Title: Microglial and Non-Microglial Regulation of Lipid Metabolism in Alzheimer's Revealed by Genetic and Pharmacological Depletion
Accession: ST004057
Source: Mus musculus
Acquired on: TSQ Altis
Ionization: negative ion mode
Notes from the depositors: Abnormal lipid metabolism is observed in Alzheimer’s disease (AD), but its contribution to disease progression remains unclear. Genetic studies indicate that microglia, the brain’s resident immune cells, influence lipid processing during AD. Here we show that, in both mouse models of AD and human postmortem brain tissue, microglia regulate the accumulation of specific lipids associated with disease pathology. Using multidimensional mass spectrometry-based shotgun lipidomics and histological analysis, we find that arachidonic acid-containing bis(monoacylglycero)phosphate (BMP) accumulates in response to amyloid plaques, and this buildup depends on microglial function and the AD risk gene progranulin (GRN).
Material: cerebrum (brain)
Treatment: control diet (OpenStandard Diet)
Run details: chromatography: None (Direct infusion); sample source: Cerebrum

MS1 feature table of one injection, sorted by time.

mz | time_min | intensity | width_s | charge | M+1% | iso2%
985.1 | 0.24 | 4.4e4 | 11 | - | - | -
824.9 | 0.25 | 1.7e5 | 2 | - | - | -
543.7 | 0.25 | 1.5e5 | 11 | - | - | -
773.3 | 0.25 | 1.4e5 | 4 | - | - | -
575.7 | 0.25 | 1.2e5 | 12 | - | - | -
753.3 | 0.25 | 1.1e5 | 19 | - | - | -
844.0 | 0.25 | 1.1e5 | 3 | - | - | -
852.1 | 0.25 | 1.0e5 | 5 | - | - | -
555.4 | 0.25 | 1.0e5 | 3 | - | - | -
827.3 | 0.25 | 9.4e4 | 4 | - | - | -
740.6 | 0.25 | 9.1e4 | 5 | - | - | -
611.5 | 0.25 | 7.9e4 | 2 | - | - | -
649.0 | 0.25 | 7.6e4 | 11 | - | - | -
677.6 | 0.25 | 7.6e4 | 7 | - | - | -
609.8 | 0.25 | 7.3e4 | 5 | - | - | -
879.6 | 0.25 | 7.1e4 | 6 | - | - | -
675.1 | 0.25 | 7.0e4 | 5 | - | - | -
910.9 | 0.25 | 6.7e4 | 15 | - | - | -
985.6 | 0.25 | 6.6e4 | 5 | - | - | -
603.2 | 0.25 | 5.7e4 | 3 | - | - | -
967.9 | 0.25 | 5.5e4 | 6 | - | - | -
622.2 | 0.25 | 5.1e4 | 5 | - | - | -
542.8 | 0.26 | 1.9e5 | 14 | - | - | -
572.7 | 0.26 | 1.5e5 | 19 | - | - | -
536.8 | 0.26 | 1.4e5 | 12 | - | - | -
546.7 | 0.26 | 1.2e5 | 7 | - | - | -
850.4 | 0.26 | 1.1e5 | 3 | - | - | -
990.3 | 0.26 | 9.9e4 | 5 | - | - | -
617.7 | 0.26 | 9.3e4 | 3 | - | - | -
579.7 | 0.26 | 9.2e4 | 5 | - | - | -
628.6 | 0.26 | 8.9e4 | 3 | - | - | -
994.1 | 0.26 | 8.5e4 | 5 | - | - | -
760.1 | 0.26 | 8.1e4 | 5 | - | - | -
632.9 | 0.26 | 7.9e4 | 13 | - | - | -
706.1 | 0.26 | 7.7e4 | 5 | - | - | -
612.6 | 0.26 | 7.7e4 | 9 | - | - | -
939.4 | 0.26 | 7.5e4 | 9 | - | - | -
631.7 | 0.26 | 7.5e4 | 13 | - | - | -
992.9 | 0.26 | 7.4e4 | 7 | - | - | -
712.9 | 0.26 | 7.2e4 | 5 | - | - | -
948.5 | 0.26 | 7.1e4 | 6 | - | - | -
931.8 | 0.26 | 6.8e4 | 13 | - | - | -
960.9 | 0.26 | 6.2e4 | 5 | - | - | -
927.3 | 0.26 | 5.9e4 | 3 | - | - | -
973.5 | 0.26 | 5.6e4 | 7 | - | - | -
957.0 | 0.26 | 4.9e4 | 5 | - | - | -
526.4 | 0.26 | 4.0e4 | 4 | - | - | -
838.4 | 0.27 | 1.5e5 | 9 | - | - | -
541.8 | 0.27 | 1.4e5 | 9 | - | - | -
820.8 | 0.27 | 1.2e5 | 2 | - | - | -
507.0 | 0.27 | 9.9e4 | 11 | - | - | -
568.8 | 0.27 | 9.6e4 | 4 | - | - | -
975.6 | 0.27 | 9.6e4 | 11 | - | - | -
713.8 | 0.27 | 9.4e4 | 3 | - | - | -
866.9 | 0.27 | 8.8e4 | 6 | - | - | -
587.2 | 0.27 | 8.7e4 | 7 | - | - | -
757.6 | 0.27 | 8.6e4 | 6 | - | - | -
640.3 | 0.27 | 8.6e4 | 4 | - | - | -
613.5 | 0.27 | 8.5e4 | 8 | - | - | -
647.2 | 0.27 | 8.4e4 | 11 | - | - | -
584.0 | 0.27 | 7.5e4 | 3 | - | - | -
927.9 | 0.27 | 7.3e4 | 8 | - | - | -
958.0 | 0.27 | 7.3e4 | 5 | 1 | 49 | -
903.2 | 0.27 | 7.1e4 | 10 | - | - | -
949.9 | 0.27 | 6.8e4 | 12 | - | - | -
956.6 | 0.27 | 6.6e4 | 8 | - | - | -
635.8 | 0.27 | 6.4e4 | 4 | - | - | -
690.1 | 0.27 | 6.4e4 | 4 | - | - | -
511.8 | 0.27 | 6.3e4 | 9 | - | - | -
963.6 | 0.27 | 6.0e4 | 6 | - | - | -
764.2 | 0.28 | 1.0e5 | 4 | - | - | -
973.9 | 0.28 | 9.3e4 | 2 | - | - | -
884.8 | 0.28 | 9.1e4 | 3 | - | - | -
801.4 | 0.28 | 8.8e4 | 8 | - | - | -
998.0 | 0.28 | 8.3e4 | 5 | - | - | -
706.9 | 0.28 | 8.2e4 | 4 | - | - | -
646.8 | 0.28 | 8.0e4 | 8 | - | - | -
660.7 | 0.28 | 7.7e4 | 14 | - | - | -
830.1 | 0.28 | 7.6e4 | 7 | - | - | -
815.9 | 0.28 | 7.6e4 | 5 | - | - | -
979.2 | 0.28 | 7.4e4 | 2 | - | - | -
981.7 | 0.28 | 7.3e4 | 8 | - | - | -
641.1 | 0.28 | 6.6e4 | 7 | - | - | -
959.9 | 0.28 | 6.1e4 | 8 | - | - | -
509.8 | 0.28 | 4.9e4 | 3 | - | - | -
771.1 | 0.28 | 1.3e5 | 6 | - | - | -
892.3 | 0.28 | 1.0e5 | 6 | - | - | -
799.5 | 0.28 | 9.8e4 | 8 | - | - | -
683.0 | 0.28 | 8.5e4 | 4 | - | - | -
568.4 | 0.28 | 8.4e4 | 4 | - | - | -
645.8 | 0.28 | 8.2e4 | 7 | - | - | -
595.5 | 0.28 | 7.7e4 | 7 | - | - | -
875.0 | 0.28 | 7.3e4 | 17 | - | - | -
984.5 | 0.28 | 7.0e4 | 8 | - | - | -
663.3 | 0.28 | 6.6e4 | 5 | - | - | -
994.7 | 0.28 | 5.7e4 | 11 | - | - | -
554.7 | 0.29 | 1.3e5 | 16 | - | - | -
830.7 | 0.29 | 1.2e5 | 10 | - | - | -
552.8 | 0.29 | 1.1e5 | 11 | - | - | -
571.7 | 0.29 | 1.0e5 | 9 | - | - | -
